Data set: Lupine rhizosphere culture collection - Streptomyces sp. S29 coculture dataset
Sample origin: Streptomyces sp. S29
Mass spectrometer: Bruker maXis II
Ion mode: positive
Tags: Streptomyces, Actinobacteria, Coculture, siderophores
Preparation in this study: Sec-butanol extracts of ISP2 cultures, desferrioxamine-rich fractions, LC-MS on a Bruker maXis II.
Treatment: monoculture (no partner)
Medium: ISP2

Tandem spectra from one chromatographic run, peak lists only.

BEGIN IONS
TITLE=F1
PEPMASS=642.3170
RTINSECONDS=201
328.167 100
642.316 80
329.171 19
229.156 10
385.189 8
266.115 6
413.184 6
639.322 5
229.135 5
638.320 5
246.162 3
386.192 3
360.194 3
267.117 2
263.139 2
283.130 2
397.160 2
END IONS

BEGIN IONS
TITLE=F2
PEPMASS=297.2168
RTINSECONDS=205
297.216 100
254.131 18
267.150 16
268.156 12
252.118 10
273.084 9
251.126 8
268.171 7
294.079 7
283.052 7
252.148 6
295.212 6
260.050 6
257.154 6
249.153 6
250.164 5
251.113 5
END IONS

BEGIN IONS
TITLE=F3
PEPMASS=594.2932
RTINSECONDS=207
594.292 100
481.208 18
482.211 4
263.140 3
498.253 3
592.277 2
496.255 2
592.337 1
267.857 1
319.052 1
341.184 1
360.193 1
367.143 1
591.310 1
326.212 1
590.278 1
229.155 1
338.149 1
END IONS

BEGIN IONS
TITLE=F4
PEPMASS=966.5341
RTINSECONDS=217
360.194 100
361.197 17
607.349 12
508.279 8
459.262 4
608.352 3
263.141 3
509.282 2
362.200 2
END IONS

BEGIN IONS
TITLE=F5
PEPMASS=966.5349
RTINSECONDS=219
360.194 100
361.197 16
607.348 13
508.279 8
459.262 3
608.352 3
263.141 3
509.282 2
362.199 2
END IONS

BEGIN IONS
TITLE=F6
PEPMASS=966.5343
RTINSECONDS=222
360.194 100
361.197 18
607.348 13
508.279 9
263.140 4
459.262 3
608.351 3
362.199 3
END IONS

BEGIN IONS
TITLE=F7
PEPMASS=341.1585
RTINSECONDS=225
322.200 100
278.210 85
341.158 32
239.163 26
241.106 22
323.205 18
296.184 9
279.212 9
280.216 5
296.037 4
278.025 3
END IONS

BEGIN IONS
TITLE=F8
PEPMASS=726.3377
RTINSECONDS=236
351.120 100
229.156 87
498.189 44
470.194 28
499.192 20
352.124 15
230.159 13
595.242 11
427.258 6
726.340 5
471.198 5
428.261 4
353.125 4
723.396 4
567.251 4
255.175 4
722.395 3
263.140 3
END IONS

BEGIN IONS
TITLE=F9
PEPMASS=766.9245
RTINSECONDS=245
508.279 100
344.183 76
409.210 69
583.326 68
607.347 30
509.282 29
480.284 22
381.214 20
584.330 18
345.186 14
410.212 11
455.267 11
608.351 10
481.285 9
310.141 8
682.397 8
510.286 6
585.329 5
END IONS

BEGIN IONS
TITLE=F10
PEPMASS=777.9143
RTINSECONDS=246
508.279 100
409.211 51
344.184 38
509.282 32
607.349 30
480.283 23
381.214 15
410.212 15
629.330 14
310.141 10
292.130 10
345.184 9
360.197 9
263.142 8
229.155 8
354.226 8
583.326 8
608.349 8
END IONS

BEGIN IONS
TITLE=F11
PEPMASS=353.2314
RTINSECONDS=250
353.231 100
336.216 18
351.215 9
292.226 9
310.099 5
241.106 3
335.208 3
336.934 3
253.178 2
276.898 2
255.121 2
293.232 2
317.199 2
337.221 2
292.178 2
227.071 2
235.169 2
310.198 2
END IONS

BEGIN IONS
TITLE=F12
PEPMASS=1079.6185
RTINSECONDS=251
473.278 100
474.281 23
607.348 10
508.280 5
572.347 4
475.284 4
608.350 3
342.183 3
END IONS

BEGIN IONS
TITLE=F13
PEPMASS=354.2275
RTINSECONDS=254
354.227 100
336.216 15
292.226 12
253.179 5
337.219 4
310.200 3
310.099 3
293.230 2
292.178 1
351.214 1
335.210 1
308.156 1
311.199 1
338.222 1
352.217 1
255.122 1
318.203 1
254.184 1
END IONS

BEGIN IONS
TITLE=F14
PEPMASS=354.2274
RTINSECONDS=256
354.227 100
336.216 14
292.226 12
253.179 5
337.220 3
293.230 2
310.202 2
248.186 1
318.206 1
254.119 1
308.222 1
292.189 1
END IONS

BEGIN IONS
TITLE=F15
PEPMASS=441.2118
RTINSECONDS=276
441.212 100
341.159 41
323.148 24
241.106 19
342.162 5
324.151 3
242.109 2
END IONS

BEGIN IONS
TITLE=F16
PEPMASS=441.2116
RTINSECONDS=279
441.211 100
341.159 43
323.148 25
241.106 19
342.162 5
324.151 3
242.109 2
END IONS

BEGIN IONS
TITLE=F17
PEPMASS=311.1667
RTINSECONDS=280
311.167 100
296.143 13
235.157 6
277.221 4
275.156 3
277.070 3
258.862 3
247.169 2
308.155 2
269.144 2
286.856 2
292.231 2
309.156 2
128.974 2
241.117 2
262.977 2
279.140 2
269.110 2
END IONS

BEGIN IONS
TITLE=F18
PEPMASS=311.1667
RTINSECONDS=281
311.166 100
308.223 11
275.162 10
248.094 7
309.128 7
224.963 7
309.173 7
271.127 7
250.925 6
249.145 6
235.116 6
242.921 5
265.100 5
239.049 5
253.164 5
256.867 5
242.978 5
263.121 5
END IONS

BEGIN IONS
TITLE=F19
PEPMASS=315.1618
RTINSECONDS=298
315.162 100
280.232 10
251.138 8
237.149 8
241.857 7
235.022 6
245.059 6
247.209 6
265.085 5
216.111 5
296.162 5
END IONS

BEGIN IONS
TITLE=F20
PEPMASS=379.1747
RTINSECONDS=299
268.135 100
279.122 30
281.138 20
379.174 18
269.138 10
280.126 5
267.107 5
363.181 4
263.125 3
377.195 3
297.131 3
343.160 3
270.065 2
345.215 2
307.136 2
351.415 2
285.112 2
END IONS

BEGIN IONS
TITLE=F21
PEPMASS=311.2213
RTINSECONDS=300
311.221 100
293.196 10
275.186 4
276.190 4
295.196 3
247.205 3
294.199 3
290.000 2
292.187 2
309.204 2
256.226 2
249.189 2
291.989 2
END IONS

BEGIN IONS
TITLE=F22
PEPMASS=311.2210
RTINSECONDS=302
311.221 100
293.200 6
258.864 3
308.258 3
298.160 3
291.168 3
264.149 2
244.112 2
247.207 2
277.142 2
289.117 2
298.074 2
263.189 2
259.206 2
307.246 2
275.186 2
276.188 2
290.217 2
END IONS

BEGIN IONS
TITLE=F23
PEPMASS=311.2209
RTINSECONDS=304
311.221 100
275.182 10
258.856 9
293.199 9
296.228 8
235.121 8
239.085 8
276.949 8
270.120 7
237.115 5
265.107 5
END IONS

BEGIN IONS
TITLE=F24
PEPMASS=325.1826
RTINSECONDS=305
325.182 100
280.266 15
323.220 10
249.918 8
307.987 8
306.274 7
269.160 7
281.163 7
285.011 6
267.103 6
283.099 6
281.021 6
259.997 5
270.091 5
268.184 5
END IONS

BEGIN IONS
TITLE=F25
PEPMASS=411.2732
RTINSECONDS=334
411.274 100
311.220 18
393.264 10
293.210 8
409.267 4
409.221 3
312.224 3
309.251 3
311.148 2
311.169 2
394.266 2
313.224 1
249.224 1
301.144 1
268.134 1
323.147 1
247.003 1
268.221 1
END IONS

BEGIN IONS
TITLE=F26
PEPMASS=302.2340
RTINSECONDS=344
284.223 100
238.217 63
285.226 38
240.197 12
239.222 12
286.229 9
296.231 7
292.801 6
253.117 6
266.215 5
280.149 5
300.289 5
232.036 5
245.928 4
284.878 4
END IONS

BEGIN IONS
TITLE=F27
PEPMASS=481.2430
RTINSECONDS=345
481.243 100
381.190 28
281.137 26
323.148 20
346.198 19
382.194 8
397.185 7
302.172 5
297.133 5
463.233 5
479.226 5
282.141 4
324.152 4
347.202 4
351.219 3
363.179 3
391.213 2
311.092 2
END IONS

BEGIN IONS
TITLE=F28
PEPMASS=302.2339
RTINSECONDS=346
284.223 100
238.218 47
285.226 32
287.185 11
284.168 9
256.010 8
262.969 7
285.298 7
282.279 6
299.174 6
END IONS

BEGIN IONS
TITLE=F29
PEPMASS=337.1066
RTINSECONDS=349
337.106 100
335.218 14
249.033 7
334.217 6
228.944 5
265.101 5
276.173 5
335.181 5
258.864 5
260.966 5
272.206 5
260.923 4
237.125 4
243.092 4
232.863 4
301.074 4
230.997 4
277.846 4
END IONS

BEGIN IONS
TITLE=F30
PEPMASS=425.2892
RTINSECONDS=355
425.289 100
423.285 20
323.268 17
307.225 15
407.279 7
365.105 3
324.273 3
323.146 3
408.283 3
263.236 2
315.125 2
423.205 2
303.196 2
308.228 1
423.233 1
313.159 1
287.161 1
304.067 1
END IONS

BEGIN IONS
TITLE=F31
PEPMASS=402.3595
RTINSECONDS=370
283.265 100
284.268 16
402.359 11
END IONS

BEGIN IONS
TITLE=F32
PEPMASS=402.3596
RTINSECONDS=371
283.265 100
284.268 17
402.360 12
END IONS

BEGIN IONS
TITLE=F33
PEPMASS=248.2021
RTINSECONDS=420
248.202 100
246.187 19
232.171 9
230.155 4
233.175 3
231.165 3
END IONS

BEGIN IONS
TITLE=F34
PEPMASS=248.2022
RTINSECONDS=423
248.202 100
246.186 20
232.171 14
230.156 6
231.176 3
231.161 2
233.175 2
234.180 1
199.917 1
246.245 1
228.230 1
END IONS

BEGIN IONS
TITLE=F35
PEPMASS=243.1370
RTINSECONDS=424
243.137 100
241.120 17
237.063 7
END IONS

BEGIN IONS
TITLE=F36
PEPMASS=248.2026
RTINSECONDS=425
248.202 100
246.187 17
232.172 12
230.155 6
231.174 5
233.176 3
231.208 1
194.934 1
246.245 1
END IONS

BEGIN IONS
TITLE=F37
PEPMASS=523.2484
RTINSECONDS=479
523.248 100
320.864 9
284.815 8
327.203 7
252.878 7
242.849 6
355.156 5
389.824 4
273.031 4
384.151 4
428.916 4
521.308 3
463.310 3
465.224 3
519.381 3
344.897 3
293.988 3
321.867 3
END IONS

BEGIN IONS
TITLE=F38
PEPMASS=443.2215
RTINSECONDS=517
441.321 100
306.896 98
385.201 85
285.815 59
284.817 57
242.850 51
257.946 50
268.820 50
274.037 49
315.192 48
316.930 43
439.322 43
266.880 41
376.321 41
260.890 40
312.806 40
404.294 40
346.788 40
END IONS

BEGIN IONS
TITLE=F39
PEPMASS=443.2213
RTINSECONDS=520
383.308 100
242.848 86
284.815 82
346.787 67
441.319 66
248.982 57
404.293 51
268.820 49
376.288 48
441.357 48
309.782 48
238.908 45
279.788 39
319.940 38
356.761 38
284.878 36
394.942 36
264.895 35
END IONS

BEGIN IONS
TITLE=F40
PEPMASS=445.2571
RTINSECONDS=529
371.185 100
399.216 80
313.143 41
443.336 40
372.188 18
400.219 15
314.146 9
443.243 8
287.090 7
301.142 6
259.059 5
443.298 3
443.207 3
369.166 3
302.151 3
373.189 3
284.815 3
242.850 3
END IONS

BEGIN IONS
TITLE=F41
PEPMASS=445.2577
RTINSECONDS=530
399.216 100
371.184 98
443.336 57
313.143 48
372.188 21
400.218 19
314.146 9
259.059 8
443.242 8
445.256 6
242.849 6
287.091 5
301.143 4
401.221 4
373.190 4
269.153 4
441.320 4
288.093 3
END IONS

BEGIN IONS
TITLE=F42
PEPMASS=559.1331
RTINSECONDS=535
559.134 100
346.789 4
347.790 2
242.850 2
357.068 2
320.864 2
351.846 1
365.106 1
252.877 1
557.401 1
356.072 1
226.954 1
291.890 1
366.855 1
555.388 1
284.817 1
288.924 1
359.874 1
END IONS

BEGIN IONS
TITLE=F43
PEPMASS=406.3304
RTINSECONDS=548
360.325 100
406.331 46
361.328 24
362.332 4
284.267 4
403.266 4
283.264 3
242.852 3
270.975 3
297.800 3
371.190 2
END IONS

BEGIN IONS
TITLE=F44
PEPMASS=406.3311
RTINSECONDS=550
360.325 100
406.331 38
361.329 18
284.267 5
403.231 4
362.334 3
268.854 3
373.304 2
404.267 2
END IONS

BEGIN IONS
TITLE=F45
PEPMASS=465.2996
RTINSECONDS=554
432.302 100
433.305 31
391.227 25
392.232 11
417.278 9
434.308 4
458.161 4
335.163 3
242.849 2
418.281 2
END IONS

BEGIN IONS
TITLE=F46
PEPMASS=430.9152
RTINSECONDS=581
429.320 100
226.953 11
311.295 9
427.339 7
429.284 6
427.248 5
252.878 4
365.106 4
296.904 4
315.120 4
428.247 4
294.943 4
312.297 3
427.306 3
371.163 3
428.308 2
383.294 2
292.890 2
END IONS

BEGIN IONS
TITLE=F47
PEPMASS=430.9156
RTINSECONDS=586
429.320 100
311.295 13
226.954 10
429.284 7
427.246 5
294.939 5
296.900 5
252.878 5
427.307 4
312.302 4
429.253 3
427.338 3
428.307 3
365.107 3
301.141 3
371.164 2
427.213 2
428.250 2
END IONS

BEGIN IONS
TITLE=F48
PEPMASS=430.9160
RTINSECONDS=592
429.321 100
226.952 19
311.296 12
294.940 7
252.877 6
427.247 6
429.284 6
388.356 5
427.305 5
309.276 4
365.106 4
429.257 4
428.347 3
312.300 3
428.308 3
371.166 3
236.985 2
427.333 2
END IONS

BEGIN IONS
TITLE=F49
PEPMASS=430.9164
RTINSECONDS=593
429.321 100
226.953 20
311.295 10
427.249 8
427.305 6
252.877 4
365.106 3
427.344 3
294.941 3
428.316 3
312.301 3
315.121 3
324.329 3
291.892 2
296.904 2
250.882 2
371.163 2
END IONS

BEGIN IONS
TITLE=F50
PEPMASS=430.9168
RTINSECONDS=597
429.321 100
311.296 16
226.952 13
427.249 7
294.942 6
309.280 6
427.306 6
428.308 5
428.253 4
252.878 3
429.279 3
301.143 3
315.119 3
365.106 3
294.887 3
429.261 2
385.257 2
END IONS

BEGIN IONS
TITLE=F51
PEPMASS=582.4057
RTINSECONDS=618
582.406 100
242.927 11
243.943 2
226.954 2
320.866 2
310.837 2
252.877 1
265.963 1
378.824 1
242.849 1
388.855 1
310.916 1
446.816 1
255.936 1
309.990 1
311.836 1
312.834 1
378.902 1
END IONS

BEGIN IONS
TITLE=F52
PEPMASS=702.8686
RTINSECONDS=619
362.929 100
430.916 43
226.953 33
294.941 27
265.964 13
363.932 7
431.919 4
498.903 4
427.865 4
242.927 4
304.975 3
495.850 3
401.940 3
566.895 3
359.877 2
320.867 2
255.936 2
352.899 2
END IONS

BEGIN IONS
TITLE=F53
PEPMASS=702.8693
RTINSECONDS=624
362.928 100
430.916 40
294.941 26
226.953 23
265.964 15
363.932 5
498.902 5
431.920 3
427.865 3
359.875 3
295.974 3
304.978 3
352.899 2
401.939 2
420.888 2
255.934 2
END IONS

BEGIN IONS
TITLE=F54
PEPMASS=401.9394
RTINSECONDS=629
399.310 100
400.313 30
265.964 13
283.264 9
399.275 6
311.296 4
398.364 3
284.268 3
END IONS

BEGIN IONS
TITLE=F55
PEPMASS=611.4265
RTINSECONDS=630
611.427 100
270.979 7
265.963 4
268.965 2
226.953 2
281.937 2
271.907 1
362.928 1
266.967 1
352.900 1
342.871 1
242.927 1
410.859 1
268.851 1
304.975 1
430.917 1
336.838 1
236.988 1
END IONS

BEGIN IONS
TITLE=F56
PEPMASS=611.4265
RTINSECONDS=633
611.426 100
270.979 9
265.964 5
268.963 3
352.898 2
271.908 2
281.938 2
242.926 2
342.870 2
304.974 2
266.968 1
226.954 1
362.929 1
294.938 1
607.529 1
359.880 1
336.842 1
272.938 1
END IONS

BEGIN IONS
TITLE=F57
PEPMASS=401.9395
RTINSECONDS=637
399.310 100
400.314 33
283.264 12
265.963 11
399.274 5
311.294 3
398.365 2
END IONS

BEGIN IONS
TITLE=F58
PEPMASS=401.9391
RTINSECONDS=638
399.310 100
400.314 29
265.964 13
283.265 8
399.272 6
311.297 2
END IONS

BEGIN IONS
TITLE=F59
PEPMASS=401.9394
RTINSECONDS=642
399.310 100
400.314 26
283.265 12
265.964 10
399.275 5
311.297 3
END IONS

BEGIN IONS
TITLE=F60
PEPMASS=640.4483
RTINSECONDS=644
640.448 100
265.964 35
304.975 13
242.927 6
226.953 5
270.980 3
362.928 3
294.942 3
232.899 3
256.963 2
255.936 2
401.941 2
300.990 2
368.872 2
266.966 2
420.887 2
309.991 2
243.944 2
END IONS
